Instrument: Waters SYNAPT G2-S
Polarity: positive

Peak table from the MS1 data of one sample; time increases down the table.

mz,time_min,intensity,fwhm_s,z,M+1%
139.9879,7.95,1.0e4,144,-,-
505.9673,7.95,8.7e3,25,-,-
561.8670,7.95,8.2e3,21,-,-
583.8801,7.95,6.9e3,25,2,65
498.3064,8.04,4.8e4,22,2,50
476.2935,8.04,4.7e4,22,1,25
520.3186,8.04,3.9e4,22,2,53
659.4051,8.04,3.9e4,17,2,71
681.4169,8.04,2.9e4,14,-,-
703.4312,8.04,1.7e4,17,-,-
461.9421,8.04,1.4e4,21,-,-
656.9260,8.04,1.3e4,26,-,-
476.6174,8.04,1.2e4,17,3,70
678.9402,8.04,9.0e3,26,2,69
667.3964,8.04,8.6e3,47,-,-
584.0135,8.04,7.6e3,38,3,100
491.6268,8.04,5.7e3,25,-,-
700.9517,8.04,5.2e3,26,-,-
593.3648,8.10,9.5e4,21,2,57
615.3792,8.10,7.3e4,17,2,60
637.3914,8.10,4.9e4,21,2,60
454.2809,8.10,4.1e4,26,-,-
432.2676,8.10,3.7e4,26,-,-
841.5446,8.10,2.3e4,12,-,-
525.3149,8.10,2.0e4,21,3,75
612.9015,8.10,1.8e4,26,2,60
539.9898,8.10,1.6e4,21,3,85
623.3703,8.10,1.4e4,35,-,-
776.4784,8.10,1.3e4,25,-,-
554.6657,8.10,1.2e4,30,3,93
635.4147,8.10,9.9e3,22,-,-
569.3406,8.10,9.2e3,26,1,52
604.3884,8.10,9.1e3,22,-,-
626.3970,8.10,9.0e3,44,2,59
527.3273,8.18,1.2e5,21,2,54
549.3377,8.18,1.1e5,25,2,57
571.3534,8.18,7.6e4,21,2,60
688.4265,8.18,7.2e4,12,2,72
710.4387,8.18,4.8e4,12,2,74
466.6141,8.18,3.2e4,21,3,68
481.2895,8.18,3.0e4,9,3,71
732.4522,8.18,2.8e4,21,2,77
495.9643,8.18,2.4e4,17,3,75
685.9479,8.18,2.4e4,21,2,71
574.0129,8.18,2.1e4,26,3,103
510.6399,8.18,1.9e4,21,3,74
579.3425,8.18,1.9e4,12,-,-
754.4653,8.18,1.8e4,21,2,70
589.0235,8.18,1.5e4,25,-,-
707.9613,8.18,1.4e4,25,-,-
603.3609,8.18,1.3e4,39,3,85
677.4350,8.18,1.3e4,30,-,-
699.4457,8.18,8.4e3,21,-,-
718.4298,8.18,8.3e3,17,2,77
849.5263,8.18,8.0e3,25,-,-
618.3717,8.18,7.0e3,34,-,-
644.4002,8.24,1.4e5,17,2,62
505.3140,8.24,1.1e5,26,2,49
483.3014,8.24,1.0e5,12,2,51
666.4133,8.24,8.7e4,17,2,72
529.9866,8.24,4.2e4,12,3,85
544.6618,8.24,3.6e4,21,3,84
641.9221,8.24,3.5e4,26,2,70
652.3906,8.24,3.0e4,12,-,-
559.3361,8.24,2.5e4,34,3,92
451.9386,8.24,2.1e4,21,3,78
664.4366,8.24,2.0e4,16,-,-
535.3145,8.24,2.0e4,12,1,21
805.4956,8.24,1.9e4,39,2,68
633.4089,8.24,1.7e4,26,-,-
655.4203,8.24,1.5e4,26,2,74
650.4061,8.24,9.8e3,21,-,-
549.9898,8.24,7.2e3,25,-,-
100.9569,8.24,6.4e3,132,-,-
666.7355,8.24,5.5e3,35,3,73
815.4955,8.24,4.8e3,30,-,-
578.3612,8.30,1.9e5,13,2,57
600.3743,8.30,1.9e5,21,2,61
622.3873,8.30,1.5e5,12,2,63
717.4472,8.30,8.1e4,13,2,72
739.4601,8.30,7.2e4,16,2,67
500.6363,8.30,5.1e4,21,3,81
608.3665,8.30,5.0e4,25,-,-
515.3117,8.30,4.7e4,17,3,78
485.9611,8.30,4.6e4,21,3,78
761.4729,8.30,4.1e4,21,2,77
597.8960,8.30,3.9e4,25,-,-
783.4858,8.30,3.2e4,21,1,37
593.6948,8.30,3.0e4,21,-,-
589.3818,8.30,2.3e4,25,-,-
608.0359,8.30,2.2e4,26,-,-
737.4816,8.30,1.6e4,39,-,-
706.4560,8.30,1.6e4,21,-,-
491.2875,8.30,1.6e4,12,-,-
622.7109,8.30,1.5e4,25,3,103
606.3811,8.30,1.5e4,30,-,-
747.4494,8.30,1.4e4,17,2,69
608.7045,8.30,1.1e4,17,-,-
637.7187,8.30,1.1e4,39,-,-
750.4821,8.30,7.7e3,21,-,-
